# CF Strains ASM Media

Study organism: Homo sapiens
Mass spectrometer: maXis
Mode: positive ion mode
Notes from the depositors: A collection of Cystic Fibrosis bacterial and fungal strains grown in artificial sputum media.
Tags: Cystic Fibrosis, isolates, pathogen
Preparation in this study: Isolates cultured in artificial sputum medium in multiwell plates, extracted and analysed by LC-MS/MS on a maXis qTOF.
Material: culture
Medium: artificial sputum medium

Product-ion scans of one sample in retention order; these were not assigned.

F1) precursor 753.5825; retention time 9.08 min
120.9691 438
135.1136 534
146.9790 850
164.0075 473
184.0707 1883
341.2965 493
379.3276 445
381.2944 2007
383.2971 466
393.3173 527
395.2749 9999
396.2806 2369
503.2161 561
573.4836 507
591.5452 561
695.3730 438
697.4847 986
711.4987 493

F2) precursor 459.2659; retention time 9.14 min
125.0933 744
183.1181 812
197.0394 1088
239.2315 799
273.0840 744
291.0760 6884
291.1209 785
292.0827 2519
296.2551 895
329.1316 1047
347.1393 6459
348.1434 2038
380.8663 812
403.2043 9999
404.2029 1804
404.2362 799
442.2002 744
457.3329 1157

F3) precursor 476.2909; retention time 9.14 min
124.1169 1220
151.1023 1160
210.0716 1120
251.1240 1460
252.0479 1180
272.1814 1220
291.0751 4938
317.1788 1360
347.1413 8881
347.2141 1520
348.1382 3420
349.1429 2739
403.2033 9999
404.2068 3340
434.3060 1280
459.2736 1180
459.3516 1440
474.3743 1440

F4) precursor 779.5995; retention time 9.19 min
66.0331 430
115.1558 285
146.9769 367
151.1414 281
184.0733 1055
232.1272 290
378.2714 272
380.2806 272
381.2957 2724
382.2967 498
385.1378 272
385.2350 371
421.2401 493
421.2927 9999
422.2970 2802
423.2961 348
467.2543 276
724.4906 290

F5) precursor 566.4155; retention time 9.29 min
133.0832 1297
166.0988 1499
200.0689 1163
202.0875 1432
209.0786 1208
245.2209 1297
262.1931 1566
263.1242 1276
279.1937 1343
282.2758 2661
283.2605 1186
284.3000 1252
286.1786 9999
287.1839 1878
288.1941 1387
299.3078 1319
527.3876 1208
563.3727 1343

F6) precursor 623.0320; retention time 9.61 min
204.9736 1260
211.0874 1102
252.2696 1226
264.2695 1972
265.2708 1699
282.2815 1185
309.9497 1284
331.9565 1400
393.9696 1525
395.9674 1177
413.9757 1823
415.9708 1317
455.9867 3049
475.9933 2196
477.9891 3016
540.0071 9999
558.0168 2394
623.0312 9844

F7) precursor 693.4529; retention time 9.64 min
183.0776 790
185.0762 790
209.0727 778
239.2560 802
293.1189 826
298.2187 790
367.3159 1033
379.2153 936
409.2555 1677
505.3459 1154
506.3525 862
549.4853 911
550.4750 1251
551.5033 2697
552.4999 1263
691.4508 923
691.5056 6284
693.4529 9999

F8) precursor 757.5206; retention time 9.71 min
117.0863 1511
157.1010 573
166.0220 615
175.1331 1163
183.7938 581
184.0725 9999
186.1274 1063
215.1425 1113
233.1732 640
242.2788 590
302.2072 656
354.2687 581
423.3094 532
502.7122 590
617.5526 598
754.5486 698
755.5524 648
755.6062 781

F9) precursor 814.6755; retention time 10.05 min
86.0947 581
184.0713 9999
185.0789 498
186.1215 596
252.2772 483
253.2778 528
264.2690 3288
265.2668 475
282.0321 505
357.0400 475
370.3652 799
605.5990 867
616.6058 528
618.6189 520
634.6106 2444
635.6150 550
657.5974 520
676.2421 536

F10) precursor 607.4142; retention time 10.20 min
169.0969 1489
208.0393 1648
264.2636 1422
349.2354 1557
371.3018 1241
379.1996 1241
383.1582 1332
495.2723 3725
496.1328 1422
496.3200 1332
551.3276 1828
552.3365 1783
553.4067 1355
604.4176 2121
605.5598 1512
605.6261 1715
605.7239 1512
607.4208 9999

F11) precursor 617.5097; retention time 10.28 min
105.9813 2032
125.9886 2983
165.1063 3147
189.1686 1869
197.0689 2131
208.0372 3049
248.9770 1968
271.0085 2032
292.9215 2032
313.2822 1999
332.2982 1935
475.9847 2229
517.9985 2131
540.0051 9999
598.4954 2491
601.5143 1902
615.4786 1935
615.5882 2722

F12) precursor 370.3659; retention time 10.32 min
96.0891 1634
102.0943 1482
120.0447 1568
135.1111 980
172.0696 1002
181.8315 1155
189.0700 1002
194.0941 1155
197.0938 1460
198.0886 1002
199.9591 1133
205.1366 1155
226.1091 1612
311.2831 1089
333.1536 1285
368.2474 1133
368.2991 1067
368.4249 9999
